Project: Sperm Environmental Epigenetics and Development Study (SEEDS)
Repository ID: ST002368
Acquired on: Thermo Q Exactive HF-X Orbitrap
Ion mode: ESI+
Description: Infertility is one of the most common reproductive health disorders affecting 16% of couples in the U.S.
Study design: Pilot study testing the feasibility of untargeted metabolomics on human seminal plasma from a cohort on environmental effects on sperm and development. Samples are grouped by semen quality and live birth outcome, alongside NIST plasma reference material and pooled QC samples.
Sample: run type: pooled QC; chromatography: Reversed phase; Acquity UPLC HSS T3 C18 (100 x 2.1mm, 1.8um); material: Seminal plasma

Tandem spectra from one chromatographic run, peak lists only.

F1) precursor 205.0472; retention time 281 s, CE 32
above 15% of base peak: 146.061,172.986,188.071,190.998,205.048 | below 15%: 160.991,187.002

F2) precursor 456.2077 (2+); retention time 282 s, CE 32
above 15% of base peak: 72.081,84.044,102.055,129.103,397.666,447.202,447.703,456.208 | below 15%: 70.029,84.081,86.096,101.071,110.072,118.086,187.110,239.150,240.135,255.097,267.057,324.166,334.172,355.162,361.211,383.162,388.662,391.682,398.175,400.183,406.676,435.238,438.198,568.269,645.355,667.333,782.359,794.330

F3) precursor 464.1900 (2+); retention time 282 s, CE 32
above 15% of base peak: 70.065,72.081,84.045,84.081,86.096,110.072,226.104,283.614,342.155,348.138,350.139,396.644,399.668,405.650,406.151,414.658,425.867,455.185,455.684,464.190 | below 15%: 101.071,102.055,129.103,234.617,274.609,292.622,327.131,339.134,339.629,341.131,341.620,376.665,415.160,446.180,584.238,638.299

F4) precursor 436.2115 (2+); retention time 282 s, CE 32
above 15% of base peak: 72.081,84.045,84.081,118.087,129.102,239.150,337.151,355.161,361.209 | below 15%: 73.085,88.039,101.071,110.072,139.050,181.062,187.108,222.124,226.119,227.067,233.113,240.134,244.131,272.124,284.087,319.141,338.150,356.161,372.188,383.157,400.184,471.258,472.242,489.268,511.221,754.336,755.330

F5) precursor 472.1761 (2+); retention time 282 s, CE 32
above 15% of base peak: 70.029,72.081,84.044,84.081,102.055,110.071,118.086,129.103,240.135,337.148,355.158,404.632,411.656,413.633,454.160,454.663,463.171,463.677 | below 15%: 139.087,155.082,222.121,233.114,311.076,329.602,333.631,338.110,346.626,347.121,350.146,384.647,395.620,405.128,409.086,412.157,422.646,547.134

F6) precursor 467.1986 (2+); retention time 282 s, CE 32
above 15% of base peak: 72.081,467.199 | below 15%: 70.066,80.344,84.045,84.081,86.096,102.056,106.182,110.071,129.103,134.049,161.860,201.127,267.060,337.152,402.687,417.148,417.668,435.165,448.190,449.168,457.685,458.192,458.685,568.259,667.333,911.405

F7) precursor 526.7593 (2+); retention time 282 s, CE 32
above 15% of base peak: 84.044,84.081,86.096,101.071,110.071,129.103,136.076,229.156,280.089,284.085,298.101,337.150,355.161,397.168,413.126,504.762,505.262,508.206 | below 15%: 116.072,129.067,179.040,383.156,521.587

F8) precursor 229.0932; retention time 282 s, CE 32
above 15% of base peak: 86.096,116.071 | below 15%: 69.070,70.065

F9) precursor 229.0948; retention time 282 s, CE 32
above 15% of base peak: 86.096,116.071 | below 15%: 69.070,70.065

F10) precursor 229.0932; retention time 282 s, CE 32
above 15% of base peak: 86.096,116.071 | below 15%: 69.070,70.065

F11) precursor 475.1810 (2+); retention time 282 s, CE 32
above 15% of base peak: 72.081,84.044,84.081,86.096,88.040,110.072,129.102,136.075,159.078,475.174 | below 15%: 70.029,70.066,83.060,83.664,87.056,101.071,102.055,111.075,130.050,130.107,141.066,147.077,156.078,186.124,187.072,209.091,226.120,428.906,466.179,466.676,470.843,471.236,493.275,532.504,656.260,760.197

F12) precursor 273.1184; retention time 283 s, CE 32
above 15% of base peak: 273.118 | below 15%: 62.982,77.969,158.019,160.035,202.913,216.049,226.955,255.109,258.900

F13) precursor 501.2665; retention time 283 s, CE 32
above 15% of base peak: 273.118 | below 15%: 70.065,84.081,110.071,216.050

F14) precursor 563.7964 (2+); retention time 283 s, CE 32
above 15% of base peak: 84.044,84.081,87.055,101.071,106.050,110.071,129.102,141.102,185.091,186.088,199.071,212.102,217.081,260.124,554.256,563.795,678.325,678.659,867.466 | below 15%: 86.096,102.055,141.067,158.093,167.082,169.098,187.071,195.119,226.155,240.137,554.781,558.516,558.760,672.653,779.374,787.874,868.472

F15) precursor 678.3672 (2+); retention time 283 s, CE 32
above 15% of base peak: 110.071,129.102,201.123,678.368 | below 15%: 130.050,141.102,147.076,158.092,183.114,186.088,217.082,228.134,229.118,230.153,234.109,248.150,251.150,266.161,299.171,327.165,343.161,362.203,414.199,415.223,561.816,564.306,596.342,605.332,605.830,620.858,664.346,669.363,669.858,670.355,692.396,829.453

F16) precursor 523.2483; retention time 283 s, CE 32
above 15% of base peak: 273.118,523.248 | below 15%: 110.071,160.034,216.048

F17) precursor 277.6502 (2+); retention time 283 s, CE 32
above 15% of base peak: 74.060,84.044,110.071,116.071,120.081,166.087,231.113,235.169,251.151,338.181 | below 15%: 56.050,68.863,70.065,80.869,85.028,86.031,86.097,106.694,121.083,124.991,129.138,143.002,157.152,161.093,166.058,199.026,218.868,232.118,235.120,246.630,253.129,259.118,320.168,366.212,453.248

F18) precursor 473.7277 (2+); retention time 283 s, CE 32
above 15% of base peak: 72.081,84.044,84.081,101.071,102.055,118.086,124.040,129.102,141.066,159.077,187.072,226.119,239.151,240.134,355.161,361.209,380.695,760.384 | below 15%: 70.029,96.044,145.061,173.056,222.124,233.113,244.130,257.161,272.124,337.150,372.187,464.722,471.258,473.728,489.266,643.304,645.357,761.391

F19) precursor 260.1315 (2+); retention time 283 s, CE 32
above 15% of base peak: 56.050,64.194,72.081,74.060,84.044,84.081,110.072,136.075,168.927,178.231,183.913,185.927,213.920,213.961,215.490,227.937,255.144,301.130,418.207 | below 15%: 463.927

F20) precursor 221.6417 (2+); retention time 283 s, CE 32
above 15% of base peak: 70.065,84.960,86.096,116.071,197.103,214.130,299.220 | below 15%: 77.286,104.107,161.959,188.971,283.220,327.216

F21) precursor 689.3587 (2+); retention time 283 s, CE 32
above 15% of base peak: 201.123,689.359 | below 15%: 110.072,129.103,130.050,141.103,147.077,156.102,158.093,183.113,229.118,234.110,256.088,266.162,343.162,414.196,572.804,575.303,584.595,584.934,586.291,616.322,625.319,631.846,632.349,680.365,680.848,714.379,851.434,852.437,876.395,876.895,877.387,964.520,1035.571,1149.583

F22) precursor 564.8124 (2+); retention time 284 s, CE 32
above 15% of base peak: 84.044,84.081,86.097,110.071,129.102,130.050,147.076,158.093,186.088,234.108,260.124,266.161,555.798,564.811 | below 15%: 101.071,130.105,141.068,166.062,185.092,186.125,217.080,230.151,240.134,251.151,261.127,299.172,362.204,415.229,436.232,471.773,491.274,555.308,556.303,692.390,829.463,868.467

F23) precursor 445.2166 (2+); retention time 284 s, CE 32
above 15% of base peak: 72.081,84.045,84.081,102.055,118.086,129.102,233.115,239.150,240.135,337.150,355.161,361.211,383.158,445.218,472.245,489.259 | below 15%: 101.071,110.072,129.655,181.060,226.122,471.256

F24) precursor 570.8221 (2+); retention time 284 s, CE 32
above 15% of base peak: 86.096,110.071,129.102,201.123,570.822 | below 15%: 84.081,87.055,88.039,130.087,141.102,147.113,156.102,158.092,183.114,186.087,202.126,228.135,229.119,248.159,251.148,266.161,322.186,343.160,349.208,414.197,456.768,457.264,477.301,513.307,561.819,562.315,614.364,615.365,727.439,798.478,912.533

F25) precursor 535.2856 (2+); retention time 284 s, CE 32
above 15% of base peak: 84.081,129.102,203.103,535.279,867.470 | below 15%: 84.044,86.096,110.071,112.112,129.138,133.060,152.143,159.092,185.092,186.087,186.123,195.113,204.106,222.123,240.133,244.090,292.129,316.186,407.289,411.726,420.239,434.233,468.759,482.761,483.259,526.277,526.771,569.304,628.340,754.391,868.477

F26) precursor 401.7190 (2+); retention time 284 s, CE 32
above 15% of base peak: 72.081,84.044,84.081,86.097,102.055,129.102,147.113,185.165,195.077,226.119,231.097,241.082,261.157,332.193,354.165,431.262,544.345 | below 15%: 110.072,129.066,130.087,141.066,167.082,171.114,186.086,209.092,213.087,213.159,244.128,259.094,272.678,297.156,326.172,333.195,425.238,432.264,453.235

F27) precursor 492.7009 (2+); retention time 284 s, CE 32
above 15% of base peak: 72.081,84.044,102.055,129.102,141.066,159.076,342.155,399.669,443.166,492.701,645.819 | below 15%: 70.065,84.081,96.044,101.071,110.072,124.039,130.050,187.072,187.143,226.104,283.616,292.620,350.135,355.162,376.651,385.654,400.170,434.163,443.667,475.182,477.248,549.266,584.236,609.811,646.317

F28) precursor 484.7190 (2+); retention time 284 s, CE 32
above 15% of base peak: 72.081,141.066,159.077,391.686,484.719 | below 15%: 84.044,84.081,86.096,96.044,101.071,102.055,110.071,118.087,124.039,129.102,187.072,233.115,239.152,240.135,252.098,255.097,324.081,324.165,392.187,426.178,435.186,435.688,463.285,475.710,550.263,568.270,645.354,667.331,683.294,782.368,783.367

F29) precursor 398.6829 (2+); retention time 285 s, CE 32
above 15% of base peak: 84.044,84.081,86.096,88.039,101.071,110.071,129.101,130.050,136.087,147.076,156.076,164.081,201.124,241.083,249.171,277.166,285.070,460.224 | below 15%: 68.075,70.029,102.055,129.066,130.085,141.103,156.027,183.113,186.087,229.116,234.122,334.185,381.161,391.210,454.926,455.260,455.585,478.238

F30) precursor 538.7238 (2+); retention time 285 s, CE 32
above 15% of base peak: 84.044,84.081,86.097,87.055,88.040,101.071,110.071,129.103,130.066,132.078,133.061,159.092,186.088,226.079,227.066,243.108,244.091,301.112,486.198,672.264 | below 15%: 75.055,112.112,129.067,136.076,145.062,156.078,169.060,181.060,209.056,273.123,283.103,284.092,318.142,358.137,388.147,405.176
